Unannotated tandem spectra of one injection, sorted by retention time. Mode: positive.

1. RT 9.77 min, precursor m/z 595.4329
peak_mz     norm. int.
=======================
337.165     6
338.167     1
339.183     7
340.185     2
341.198     3
343.211     2
551.411     2
579.434     2
593.417     15
595.432     100

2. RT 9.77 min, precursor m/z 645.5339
peak_mz     norm. int.
=======================
262.237     14
264.253     78
265.256     16
280.249     29
500.479     20
502.495     100
503.499     40
518.491     18
520.506     92
521.509     39

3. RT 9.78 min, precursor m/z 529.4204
peak_mz     norm. int.
=======================
109.070     2
133.074     3
147.091     3
215.166     2
247.078     2
513.391     18
514.389     4
526.394     4
527.404     30
529.418     100

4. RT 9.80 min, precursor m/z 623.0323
peak_mz     norm. int.
=======================
393.963     18
413.970     12
415.965     12
455.980     15
475.991     20
477.985     35
540.004     94
558.014     28
621.450     20
623.031     100

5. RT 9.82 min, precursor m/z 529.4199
peak_mz     norm. int.
=======================
147.091     2
159.095     2
169.079     2
267.195     2
447.338     4
448.343     1
513.383     5
526.394     3
527.402     15
529.420     100

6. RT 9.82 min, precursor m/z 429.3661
peak_mz     norm. int.
=======================
149.071     13
163.088     18
165.068     100
166.071     11
175.088     7
177.069     19
191.085     17
205.103     15
219.119     9
429.367     15

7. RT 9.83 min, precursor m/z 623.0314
peak_mz     norm. int.
=======================
84.994      11
393.962     14
415.966     9
455.980     14
475.989     13
477.985     26
540.003     87
558.013     22
621.448     11
623.031     100

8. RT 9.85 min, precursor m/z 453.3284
peak_mz     norm. int.
=======================
187.015     100
188.018     11
205.029     3
453.327     13

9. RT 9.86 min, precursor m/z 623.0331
peak_mz     norm. int.
=======================
84.994      10
393.962     17
413.969     10
415.966     10
455.983     17
475.990     17
477.984     25
540.003     83
558.015     27
623.032     100

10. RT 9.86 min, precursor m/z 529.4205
peak_mz     norm. int.
=======================
147.090     2
265.085     3
429.325     2
443.341     3
447.341     4
513.391     8
514.397     3
526.390     6
527.405     40
529.419     100

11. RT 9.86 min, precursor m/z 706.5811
peak_mz     norm. int.
=======================
279.107     5
358.299     10
422.299     34
423.304     7
642.582     28
643.583     14
703.495     10
703.556     7
704.526     8
706.580     100

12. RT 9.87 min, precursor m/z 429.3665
peak_mz     norm. int.
=======================
149.071     13
163.087     18
165.067     100
166.070     13
175.088     7
177.068     19
191.086     18
205.102     17
219.119     7
429.367     14

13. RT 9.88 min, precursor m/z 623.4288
peak_mz     norm. int.
=======================
331.941     11
393.963     19
415.964     12
455.982     19
475.988     22
477.984     37
540.003     100
541.006     11
558.015     32
623.430     39

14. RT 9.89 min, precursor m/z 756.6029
peak_mz     norm. int.
=======================
184.052     17
259.226     14
276.254     100
277.257     22
300.278     16
396.341     14
558.524     25
559.527     11
576.532     18
738.589     10

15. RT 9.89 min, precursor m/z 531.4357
peak_mz     norm. int.
=======================
443.344     5
528.409     6
529.419     100
531.435     61

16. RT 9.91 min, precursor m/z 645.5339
peak_mz     norm. int.
=======================
264.253     78
265.257     15
280.249     33
500.481     14
502.495     94
503.500     36
518.488     13
520.505     100
521.510     39
643.488     12

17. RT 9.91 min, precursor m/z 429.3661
peak_mz     norm. int.
=======================
137.069     6
149.070     12
163.089     18
165.067     100
166.071     12
177.069     14
191.085     12
205.103     15
219.118     7
429.366     14

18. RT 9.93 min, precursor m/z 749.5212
peak_mz     norm. int.
=======================
184.051     5
493.274     7
494.278     2
497.305     15
498.308     5
581.454     2
746.562     3
747.529     2
747.562     2
749.522     100

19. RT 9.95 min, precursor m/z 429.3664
peak_mz     norm. int.
=======================
149.071     13
163.087     21
165.067     100
166.071     18
175.090     10
177.068     17
191.085     15
205.103     14
219.121     10
429.366     11

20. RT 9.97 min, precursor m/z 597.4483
peak_mz     norm. int.
=======================
339.182     21
341.198     31
343.213     9
553.456     10
579.437     7
594.456     7
594.544     16
595.433     88
595.549     11
597.448     100

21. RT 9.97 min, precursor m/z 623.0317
peak_mz     norm. int.
=======================
331.942     9
393.963     16
413.970     9
455.981     14
475.990     16
477.985     27
540.004     79
558.015     25
621.455     9
623.032     100

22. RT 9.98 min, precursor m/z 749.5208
peak_mz     norm. int.
=======================
184.051     4
239.220     1
313.262     2
493.275     8
494.276     2
497.306     19
498.307     6
746.559     4
747.561     3
749.521     100

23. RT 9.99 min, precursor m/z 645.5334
peak_mz     norm. int.
=======================
264.253     77
265.256     14
280.249     34
500.480     13
502.495     100
503.499     36
520.505     97
521.510     43
642.478     38
643.486     28

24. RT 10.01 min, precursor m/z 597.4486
peak_mz     norm. int.
=======================
310.214     5
323.187     3
339.182     4
341.198     24
342.202     6
579.439     9
580.442     4
594.544     6
595.433     46
597.448     100

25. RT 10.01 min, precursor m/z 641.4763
peak_mz     norm. int.
=======================
264.254     15
280.249     7
502.495     22
518.491     6
520.506     23
581.450     15
582.456     6
638.533     7
639.461     20
641.476     100

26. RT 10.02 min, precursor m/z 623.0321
peak_mz     norm. int.
=======================
393.962     15
413.972     14
415.965     11
455.982     15
475.989     16
477.986     33
540.003     84
541.005     9
558.016     29
623.032     100

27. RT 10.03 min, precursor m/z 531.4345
peak_mz     norm. int.
=======================
95.052      1
121.070     1
235.191     1
407.305     3
408.308     1
445.359     1
485.393     2
528.407     6
529.419     20
531.435     100

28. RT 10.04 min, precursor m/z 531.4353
peak_mz     norm. int.
=======================
147.091     1
227.127     1
405.327     1
407.302     3
408.312     1
447.343     1
485.392     1
528.406     3
529.421     14
531.436     100

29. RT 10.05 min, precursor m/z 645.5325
peak_mz     norm. int.
=======================
264.253     77
265.255     14
280.249     39
502.494     84
503.497     34
518.489     15
520.505     100
521.510     38
642.482     21
643.486     38

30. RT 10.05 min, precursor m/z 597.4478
peak_mz     norm. int.
=======================
341.197     3
595.433     100
597.443     14

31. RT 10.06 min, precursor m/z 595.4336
peak_mz     norm. int.
=======================
339.184     1
341.198     2
592.402     1
593.415     1
595.432     100

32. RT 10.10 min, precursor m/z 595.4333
peak_mz     norm. int.
=======================
339.181     1
341.198     1
593.427     1
595.433     100

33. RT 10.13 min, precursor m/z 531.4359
peak_mz     norm. int.
=======================
389.296     3
407.305     1
529.420     35
531.436     100

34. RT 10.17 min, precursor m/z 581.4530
peak_mz     norm. int.
=======================
107.055     6
133.073     3
159.093     4
267.196     5
323.185     3
325.202     59
326.206     12
579.437     100
581.451     58

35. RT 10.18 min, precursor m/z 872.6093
peak_mz     norm. int.
=======================
104.076     20
132.074     7
533.252     3
544.362     2
592.266     3
593.275     10
594.278     4
869.565     7
870.564     5
872.609     100

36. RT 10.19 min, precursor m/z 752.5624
peak_mz     norm. int.
=======================
203.159     15
269.211     8
294.303     14
307.287     11
361.263     100
362.268     32
392.285     37
393.287     8
581.455     9
611.541     9

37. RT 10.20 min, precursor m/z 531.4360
peak_mz     norm. int.
=======================
262.239     3
377.294     1
403.310     1
528.406     1
529.419     29
531.436     100

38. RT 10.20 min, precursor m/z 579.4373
peak_mz     norm. int.
=======================
107.055     3
147.091     3
159.092     3
267.195     4
323.186     5
325.202     30
326.206     4
327.218     2
577.436     4
579.437     100

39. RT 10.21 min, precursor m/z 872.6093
peak_mz     norm. int.
=======================
104.076     16
132.074     7
533.251     4
544.362     2
592.267     3
593.275     9
594.280     3
869.566     7
870.572     6
872.610     100

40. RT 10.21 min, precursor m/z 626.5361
peak_mz     norm. int.
=======================
84.994      19
144.075     6
297.192     8
311.208     5
558.482     11
623.033     23
623.461     9
624.035     10
624.520     42
626.536     100

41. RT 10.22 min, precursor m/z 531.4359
peak_mz     norm. int.
=======================
121.072     1
250.238     3
262.237     26
280.248     4
469.359     1
528.411     2
529.420     41
531.435     100

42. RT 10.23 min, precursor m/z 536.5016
peak_mz     norm. int.
=======================
94.033      3
250.237     8
256.247     4
262.238     100
263.241     23
280.249     20
281.253     3
533.449     4

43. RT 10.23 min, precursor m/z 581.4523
peak_mz     norm. int.
=======================
107.055     3
262.238     4
323.187     8
325.202     29
326.205     7
327.217     13
328.220     3
578.427     4
579.438     39
581.452     100

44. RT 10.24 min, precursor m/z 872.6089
peak_mz     norm. int.
=======================
104.076     16
132.074     8
533.255     3
544.363     2
592.266     3
593.278     8
594.278     4
869.567     8
870.571     4
872.610     100

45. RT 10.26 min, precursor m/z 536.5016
peak_mz     norm. int.
=======================
250.237     9
256.248     4
262.237     100
263.241     23
280.249     19
281.252     4
533.451     6
534.452     3

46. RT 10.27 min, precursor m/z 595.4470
peak_mz     norm. int.
=======================
309.205     53
310.210     19
339.184     9
341.198     32
499.375     8
529.419     13
579.439     27
592.673     7
593.451     16
595.446     100

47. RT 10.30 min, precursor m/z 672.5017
peak_mz     norm. int.
=======================
218.133     4
352.251     39
353.255     9
416.253     73
417.256     17
608.502     28
609.501     12
669.536     5
670.547     6
672.501     100

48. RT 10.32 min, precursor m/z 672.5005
peak_mz     norm. int.
=======================
352.251     50
416.253     84
417.252     26
608.502     18
669.505     13
669.547     12
669.575     12
670.503     18
670.557     18
672.502     100

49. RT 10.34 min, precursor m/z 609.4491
peak_mz     norm. int.
=======================
95.055      1
133.072     1
341.195     1
351.183     4
352.189     1
353.199     19
354.201     4
355.209     1
607.460     2
609.448     100

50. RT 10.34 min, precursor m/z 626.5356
peak_mz     norm. int.
=======================
84.994      19
297.193     8
311.209     11
323.186     11
623.031     26
623.462     16
624.030     13
624.469     12
624.518     28
626.536     100

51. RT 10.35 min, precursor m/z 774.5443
peak_mz     norm. int.
=======================
120.937     28
163.985     68
307.287     15
463.216     27
633.525     36
634.526     16
731.501     100
732.506     45
772.573     54
774.544     87

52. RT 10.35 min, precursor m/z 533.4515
peak_mz     norm. int.
=======================
262.238     6
275.184     5
407.307     3
530.426     32
531.433     97
531.483     21
533.451     100

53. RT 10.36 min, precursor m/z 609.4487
peak_mz     norm. int.
=======================
133.073     1
351.184     1
353.199     20
354.203     5
355.210     1
607.435     1
609.449     100

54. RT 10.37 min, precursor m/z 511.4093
peak_mz     norm. int.
=======================
254.233     4
256.245     4
282.263     6
283.251     5
356.377     3
508.579     26
509.255     3
509.388     6
509.583     13
511.409     100

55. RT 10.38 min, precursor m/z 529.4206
peak_mz     norm. int.
=======================
161.072     1
184.150     1
212.145     2
275.184     1
402.308     1
416.317     2
417.320     2
501.422     1
527.401     3
529.419     100

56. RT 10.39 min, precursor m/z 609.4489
peak_mz     norm. int.
=======================
107.054     1
159.094     1
225.145     1
351.184     3
353.199     25
354.203     6
549.426     2
550.428     1
607.432     14
609.449     100

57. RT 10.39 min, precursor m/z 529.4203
peak_mz     norm. int.
=======================
212.144     3
273.175     1
274.175     1
283.250     1
291.180     1
402.305     1
416.318     1
501.430     1
527.403     3
529.420     100

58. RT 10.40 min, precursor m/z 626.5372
peak_mz     norm. int.
=======================
84.994      16
99.012      5
311.209     12
323.187     8
623.035     23
623.463     15
624.038     8
624.472     13
624.517     17
626.538     100

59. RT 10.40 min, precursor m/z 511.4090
peak_mz     norm. int.
=======================
121.074     4
128.078     4
256.246     14
283.250     11
356.379     7
508.580     42
509.260     6
509.388     4
509.580     23
511.409     100

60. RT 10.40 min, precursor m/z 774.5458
peak_mz     norm. int.
=======================
120.937     27
163.985     59
307.286     26
463.216     24
633.523     41
634.530     20
731.502     100
732.506     54
772.573     71
774.545     94

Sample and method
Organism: Sarcophyton glaucum
Acquired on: maXis
Preparation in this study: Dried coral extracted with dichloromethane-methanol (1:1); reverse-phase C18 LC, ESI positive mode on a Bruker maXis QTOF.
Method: C18 reverse phase, ESI positive, maXis
Material: soft coral, dried
Extract: dichloromethane-methanol (1:1)
Setting: marine, 5-30 m depth
Study: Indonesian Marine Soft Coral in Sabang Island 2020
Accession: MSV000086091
